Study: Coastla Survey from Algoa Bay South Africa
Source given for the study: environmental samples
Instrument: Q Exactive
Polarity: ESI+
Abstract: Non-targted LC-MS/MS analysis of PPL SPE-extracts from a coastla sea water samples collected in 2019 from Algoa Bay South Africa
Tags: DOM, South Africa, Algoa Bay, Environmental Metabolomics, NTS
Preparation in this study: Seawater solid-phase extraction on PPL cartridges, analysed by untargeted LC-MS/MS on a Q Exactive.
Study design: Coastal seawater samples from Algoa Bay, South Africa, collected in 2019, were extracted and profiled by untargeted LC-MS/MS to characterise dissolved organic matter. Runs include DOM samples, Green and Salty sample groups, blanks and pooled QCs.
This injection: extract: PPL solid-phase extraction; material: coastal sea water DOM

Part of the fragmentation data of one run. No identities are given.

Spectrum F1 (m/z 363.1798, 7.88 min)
ions = {107.0858: 276, 119.0857: 243, 121.1012: 238, 145.1012: 233, 225.1272: 231, 229.1223: 257, 243.1379: 279, 257.1532: 289, 267.1379: 230, 271.1330: 239, 285.1482: 426, 299.1640: 293, 303.1590: 332, 317.1747: 349, 331.1535: 249, 345.1691: 552, 345.2065: 268, 363.1789: 1000}

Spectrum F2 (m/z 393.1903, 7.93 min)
ions = {95.0859: 349, 107.0859: 397, 109.0649: 358, 119.0856: 385, 121.1014: 418, 123.0805: 354, 135.0804: 421, 145.1012: 413, 149.0961: 391, 157.1012: 366, 255.1377: 374, 297.1483: 430, 315.1588: 544, 333.1693: 354, 343.1539: 383, 347.1857: 382, 375.1776: 586, 393.1888: 1000}

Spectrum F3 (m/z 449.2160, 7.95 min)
ions = {93.0703: 584, 95.0860: 829, 107.0857: 859, 109.0651: 829, 119.0858: 1000, 121.1012: 861, 123.0806: 696, 133.1012: 796, 135.0806: 674, 137.0962: 658, 149.0960: 708, 157.1013: 733, 159.1168: 612, 161.0957: 656, 165.0908: 583, 173.0964: 736, 385.2008: 661, 431.2060: 619}

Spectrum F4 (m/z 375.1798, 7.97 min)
ions = {107.0857: 162, 118.9985: 172, 119.0856: 189, 123.0805: 170, 135.0805: 168, 199.1115: 167, 213.1269: 174, 227.1425: 173, 255.1380: 184, 269.1533: 175, 297.1486: 316, 315.1588: 249, 329.1747: 203, 339.1582: 162, 343.1536: 192, 357.1689: 289, 357.2061: 250, 375.1784: 1000}

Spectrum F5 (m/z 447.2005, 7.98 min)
ions = {95.0859: 292, 105.0701: 242, 107.0859: 337, 109.0653: 224, 109.1015: 244, 119.0857: 297, 121.1014: 227, 123.0806: 248, 133.1012: 269, 135.0804: 276, 145.1011: 233, 149.0959: 219, 159.1165: 228, 161.0960: 335, 173.0960: 232, 429.1796: 241, 429.2375: 262, 447.1982: 1000}

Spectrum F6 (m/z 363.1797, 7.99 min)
ions = {119.0856: 291, 121.1012: 262, 133.1011: 247, 145.1011: 261, 159.1166: 250, 239.1430: 256, 243.1380: 292, 257.1532: 406, 271.1329: 267, 271.1690: 247, 285.1482: 477, 299.1640: 357, 303.1588: 392, 317.1745: 419, 331.1534: 299, 345.1690: 583, 345.2064: 321, 363.1785: 1000}

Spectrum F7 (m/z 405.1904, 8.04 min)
ions = {95.0859: 242, 107.0858: 266, 109.0651: 214, 119.0856: 240, 121.1012: 218, 123.0806: 214, 133.1012: 260, 135.0804: 232, 157.1010: 229, 159.1170: 236, 161.0960: 222, 299.1643: 232, 327.1586: 293, 345.1693: 224, 359.1845: 242, 387.1783: 274, 387.2173: 290, 405.1879: 1000}

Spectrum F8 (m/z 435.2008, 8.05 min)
ions = {93.0701: 334, 95.0859: 391, 107.0858: 544, 109.1016: 345, 119.0857: 458, 121.1013: 549, 123.0805: 347, 133.1010: 484, 135.0804: 432, 145.1012: 372, 149.0961: 338, 159.1166: 383, 161.0962: 330, 173.0959: 471, 175.1117: 329, 357.1694: 351, 417.1830: 432, 435.1979: 1000}

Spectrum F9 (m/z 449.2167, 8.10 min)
ions = {93.0703: 672, 95.0860: 837, 105.0702: 704, 107.0859: 944, 109.0651: 636, 109.1014: 689, 119.0857: 901, 121.1013: 904, 123.0807: 667, 133.1011: 933, 135.0804: 1000, 145.1012: 740, 149.0961: 684, 159.1169: 771, 161.0961: 696, 173.0959: 713, 187.1116: 644, 431.2007: 862}

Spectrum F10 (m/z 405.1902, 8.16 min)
ions = {107.0858: 238, 109.0652: 180, 109.1014: 183, 119.0856: 229, 121.1014: 197, 123.0804: 183, 133.1012: 213, 135.0805: 180, 145.1011: 197, 159.1168: 198, 173.0959: 183, 267.1381: 186, 327.1585: 216, 359.1849: 176, 373.1649: 216, 387.1790: 267, 387.2178: 206, 405.1883: 1000}

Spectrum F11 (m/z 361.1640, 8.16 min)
ions = {107.0858: 256, 119.0857: 292, 135.0804: 268, 157.1011: 280, 159.1166: 263, 241.1220: 332, 255.1386: 291, 269.1540: 279, 283.1331: 346, 283.1692: 276, 301.1440: 317, 301.1804: 260, 315.1593: 307, 315.1959: 301, 329.1396: 275, 343.1533: 412, 343.1909: 589, 361.1627: 1000}

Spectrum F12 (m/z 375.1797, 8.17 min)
ions = {93.0703: 190, 107.0859: 198, 119.0857: 216, 133.1013: 192, 135.0803: 189, 145.1012: 192, 157.1011: 196, 159.1169: 187, 161.0959: 197, 255.1379: 216, 269.1540: 210, 297.1485: 305, 315.1588: 294, 329.1745: 243, 343.1534: 186, 357.1688: 313, 357.2061: 330, 375.1785: 1000}

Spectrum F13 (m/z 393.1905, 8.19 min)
ions = {95.0860: 309, 107.0858: 348, 109.0651: 292, 119.0857: 362, 121.1013: 376, 123.0806: 316, 133.1012: 362, 135.0805: 297, 149.0960: 280, 157.1012: 309, 161.0961: 308, 173.0960: 319, 175.1116: 308, 269.1537: 310, 315.1585: 380, 375.1787: 407, 375.2177: 303, 393.1890: 1000}

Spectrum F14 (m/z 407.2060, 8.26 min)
ions = {93.0702: 356, 95.0859: 446, 107.0859: 519, 109.1014: 399, 119.0857: 457, 121.1011: 428, 123.0806: 393, 133.1012: 552, 135.0804: 427, 149.0960: 377, 161.0963: 374, 171.1166: 355, 173.0962: 353, 311.1636: 366, 329.1747: 471, 375.1813: 422, 389.1950: 558, 407.2099: 1000}

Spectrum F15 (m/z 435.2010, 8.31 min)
ions = {95.0859: 447, 105.0702: 368, 107.0859: 595, 109.0650: 396, 119.0858: 388, 121.1012: 496, 123.0806: 368, 133.1012: 471, 135.0805: 386, 145.1010: 378, 147.1166: 343, 149.0960: 449, 157.1011: 359, 159.1169: 374, 161.0959: 328, 187.1116: 369, 417.1831: 413, 435.1981: 1000}

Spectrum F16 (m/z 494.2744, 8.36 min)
ions = {95.0860: 566, 107.0858: 559, 119.0859: 640, 121.1014: 702, 123.0807: 612, 123.1171: 601, 133.1012: 698, 135.0804: 551, 145.1010: 539, 161.0960: 517, 177.0913: 556, 399.1755: 558, 431.1985: 569, 441.2303: 704, 445.1794: 521, 459.1888: 1000, 459.2544: 596, 477.2046: 674}

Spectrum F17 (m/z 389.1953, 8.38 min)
ions = {95.0860: 176, 105.0702: 163, 107.0858: 184, 119.0857: 197, 123.0805: 157, 133.1012: 160, 135.0804: 171, 149.0962: 157, 157.1010: 146, 173.0961: 160, 283.1693: 165, 311.1640: 208, 329.1747: 183, 343.1905: 173, 357.1698: 170, 371.1846: 308, 371.2227: 157, 389.1944: 1000}

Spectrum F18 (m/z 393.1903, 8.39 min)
ions = {95.0860: 403, 107.0859: 517, 119.0857: 475, 121.1012: 411, 123.0806: 497, 133.1013: 503, 135.0806: 432, 149.0959: 399, 159.1167: 409, 171.1168: 404, 273.1489: 406, 315.1592: 633, 333.1704: 394, 343.1539: 396, 361.1641: 437, 375.1750: 449, 375.2237: 396, 393.1887: 1000}

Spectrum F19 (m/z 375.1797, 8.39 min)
ions = {107.0859: 180, 109.0651: 176, 119.0858: 185, 123.0806: 181, 135.0806: 172, 157.1010: 166, 171.1167: 171, 241.1216: 175, 255.1375: 246, 269.1539: 226, 297.1486: 282, 311.2008: 193, 315.1591: 233, 329.1747: 189, 343.1550: 175, 357.1692: 293, 357.2066: 281, 375.1785: 1000}

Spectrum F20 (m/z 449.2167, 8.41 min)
ions = {95.0861: 571, 107.0859: 714, 109.0651: 525, 109.1014: 479, 119.0856: 719, 121.1014: 633, 123.0804: 453, 133.1011: 583, 135.0804: 533, 145.1013: 547, 149.0957: 630, 159.1167: 527, 161.0959: 562, 175.1121: 482, 177.0911: 470, 187.1119: 507, 431.2016: 475, 449.2210: 1000}

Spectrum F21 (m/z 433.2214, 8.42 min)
ions = {81.0704: 649, 95.0860: 752, 107.0858: 1000, 109.0651: 692, 109.1014: 731, 119.0856: 865, 121.1012: 913, 123.0805: 730, 133.1011: 936, 135.0806: 686, 145.1010: 927, 149.0962: 871, 157.1010: 752, 161.0964: 690, 171.1166: 711, 175.1115: 628, 187.1114: 628, 415.2111: 895}

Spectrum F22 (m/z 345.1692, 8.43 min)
ions = {93.0703: 152, 107.0858: 170, 119.0858: 201, 133.1010: 148, 145.1012: 166, 157.1010: 166, 173.0960: 157, 225.1275: 206, 239.1429: 240, 267.1405: 178, 271.1330: 157, 281.1539: 193, 285.1484: 281, 299.1643: 281, 313.1434: 172, 327.1588: 375, 327.1958: 243, 345.1678: 1000}

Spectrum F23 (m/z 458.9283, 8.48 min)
ions = {75.0002: 128, 107.0859: 25, 109.0651: 22, 109.0762: 24, 109.1013: 21, 119.0857: 22, 121.1013: 23, 158.9762: 62, 161.0961: 21, 171.9840: 43, 176.0386: 24, 194.9410: 23, 200.9868: 52, 202.9117: 158, 255.0087: 63, 297.0554: 1000, 441.2295: 27, 458.9286: 568}

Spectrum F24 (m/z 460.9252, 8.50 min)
ions = {75.0002: 137, 76.9972: 71, 95.0859: 50, 107.0858: 55, 119.0857: 44, 121.1014: 43, 133.1013: 44, 145.1012: 43, 158.9761: 45, 160.9731: 64, 202.9117: 161, 202.9838: 43, 204.9088: 72, 257.0056: 49, 297.0553: 507, 299.0524: 1000, 443.1948: 45, 460.9257: 818}

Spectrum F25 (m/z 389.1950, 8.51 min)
ions = {93.0702: 149, 95.0860: 162, 107.0858: 192, 109.0649: 162, 119.0858: 170, 121.1012: 163, 133.1011: 158, 135.0803: 170, 145.1009: 167, 241.1221: 163, 255.1376: 148, 311.1644: 203, 329.1746: 187, 343.1902: 176, 357.1693: 169, 371.1845: 296, 371.2229: 160, 389.1943: 1000}

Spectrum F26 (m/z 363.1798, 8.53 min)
ions = {107.0859: 311, 119.0856: 282, 121.1014: 289, 133.1011: 297, 135.0805: 289, 157.1013: 281, 173.0959: 310, 187.1117: 281, 243.1377: 346, 257.1532: 391, 285.1485: 532, 285.1847: 282, 303.1588: 400, 317.1746: 397, 331.1534: 380, 345.1692: 535, 345.2067: 392, 363.1788: 1000}

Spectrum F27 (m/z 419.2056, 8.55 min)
ions = {93.0703: 271, 95.0859: 328, 107.0858: 412, 109.0650: 293, 109.1015: 266, 119.0857: 388, 121.1013: 378, 123.0807: 319, 133.1011: 334, 135.0805: 286, 145.1010: 299, 149.0963: 284, 157.1009: 283, 173.0960: 268, 187.1118: 281, 341.1745: 317, 401.1911: 371, 419.2043: 1000}

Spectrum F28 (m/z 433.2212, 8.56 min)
ions = {81.0705: 759, 93.0704: 769, 95.0860: 947, 107.0858: 960, 109.0651: 776, 109.1013: 625, 119.0858: 894, 121.1013: 895, 123.0806: 698, 133.1010: 1000, 135.0805: 760, 145.1011: 851, 149.0958: 711, 157.1010: 641, 159.1169: 787, 161.0958: 645, 173.0957: 690, 415.2104: 967}

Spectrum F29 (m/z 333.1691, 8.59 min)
ions = {107.0857: 264, 119.0856: 224, 133.1012: 231, 157.1012: 234, 171.1166: 243, 213.1270: 234, 227.1430: 276, 241.1219: 231, 255.1380: 376, 269.1898: 212, 273.1483: 409, 287.1639: 295, 287.2002: 266, 297.1848: 220, 301.1435: 256, 315.1585: 347, 315.1955: 445, 333.1682: 1000}

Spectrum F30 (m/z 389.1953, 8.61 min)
ions = {81.0704: 147, 95.0860: 163, 107.0858: 211, 119.0856: 158, 121.1012: 182, 133.1011: 161, 135.0802: 145, 145.1011: 171, 149.0961: 141, 161.0959: 149, 269.1537: 134, 311.1641: 189, 329.1745: 183, 343.1902: 157, 357.1697: 144, 371.1844: 294, 371.2223: 142, 389.1939: 1000}
